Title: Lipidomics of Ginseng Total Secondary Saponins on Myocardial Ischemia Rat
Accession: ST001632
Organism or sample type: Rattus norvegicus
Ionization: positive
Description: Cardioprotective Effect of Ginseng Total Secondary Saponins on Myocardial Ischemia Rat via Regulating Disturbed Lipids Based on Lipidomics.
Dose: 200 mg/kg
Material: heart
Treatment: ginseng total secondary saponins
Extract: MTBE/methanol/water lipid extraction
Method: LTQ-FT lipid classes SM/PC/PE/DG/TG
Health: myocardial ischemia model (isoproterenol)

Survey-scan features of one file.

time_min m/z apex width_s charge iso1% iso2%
17.34 852.801 6.1e3 7 - - -
17.34 590.237 5.7e3 11 - - -
17.35 877.804 5.4e3 9 - - -
17.42 718.540 3.6e3 5 - - -
17.51 413.266 6.8e3 22 - - -
17.67 590.237 6.1e3 6 - - -
17.70 810.624 7.2e3 78 - - -
17.99 815.491 3.6e3 12 - - -
18.00 876.801 2.5e3 4 - - -
18.08 681.518 5.6e3 13 - - -
18.10 904.834 3.0e3 5 - - -
18.11 864.838 6.3e3 10 - - -
18.23 920.863 4.1e3 6 - - -
18.23 697.540 3.8e3 6 - - -
18.32 905.680 4.7e3 17 - - -
18.39 815.489 4.8e3 15 - - -
18.55 717.466 6.0e3 17 - - -
18.66 804.545 4.5e3 11 - - -
18.92 905.678 4.5e3 8 - - -
18.93 927.661 4.6e3 9 - - -
19.00 794.602 4.8e3 11 - - -
19.30 988.926 6.6e3 15 - - -
19.35 962.911 4.8e3 13 - - -
19.37 989.930 3.3e3 10 - - -
19.64 794.601 3.6e3 18 - - -
19.83 905.679 4.3e3 12 - - -
19.83 454.292 3.8e3 8 - - -
19.88 463.319 3.7e3 5 - - -
20.13 681.518 4.0e3 27 - - -
20.16 804.546 5.8e3 24 - - -
20.16 794.603 2.9e3 4 - - -
20.32 717.465 3.1e3 8 - - -
20.40 426.217 3.9e3 8 - - -
20.43 681.518 3.5e3 16 - - -
20.63 810.625 5.3e3 24 - - -
20.73 447.344 2.7e3 8 - - -
20.76 622.575 3.6e3 11 - - -
20.89 447.345 2.5e3 10 - - -
20.99 717.466 4.3e3 12 - - -
21.02 804.546 4.9e3 18 - - -
21.04 426.218 5.3e3 4 - - -
21.08 815.490 5.1e3 67 - - -
21.15 442.192 3.3e3 13 - - -
21.30 447.345 2.6e3 6 - - -
21.33 905.679 3.1e3 5 - - -
21.57 819.518 2.1e3 10 - - -
21.59 430.243 3.6e3 7 - - -
21.59 442.192 2.7e3 10 - - -
21.64 447.344 3.2e3 11 - - -
21.66 816.495 3.2e3 6 - - -
21.67 804.545 4.9e3 18 - - -
21.70 454.293 2.2e3 8 - - -
21.75 905.678 3.3e3 11 - - -
21.75 591.240 2.7e3 6 - - -
21.77 430.243 2.5e3 7 - - -
21.98 426.218 4.6e3 38 - - -
22.00 794.601 4.8e3 22 - - -
22.15 905.678 4.8e3 5 - - -
22.28 463.318 4.0e3 13 - - -
22.34 622.577 3.0e3 14 - - -
22.52 442.192 3.5e3 7 - - -
22.77 905.680 2.5e3 8 - - -
22.80 426.218 5.2e3 16 - - -
22.80 816.493 2.7e3 7 - - -
22.81 442.192 3.5e3 23 - - -
22.85 454.293 4.6e3 12 - - -
22.95 430.243 3.3e3 8 - - -
23.06 447.344 3.3e3 7 - - -
23.09 463.318 2.6e3 16 - - -
23.22 794.602 5.2e3 12 - - -
23.27 804.545 5.1e3 37 - - -
23.27 435.167 3.8e3 7 - - -
23.34 819.515 5.9e3 9 - - -
23.50 794.601 3.6e3 8 - - -
23.57 426.218 4.3e3 26 - - -
23.57 414.270 3.2e3 14 - - -
23.62 454.293 4.5e3 20 - - -
23.75 819.516 2.9e3 11 - - -
23.78 404.236 3.3e3 9 - - -
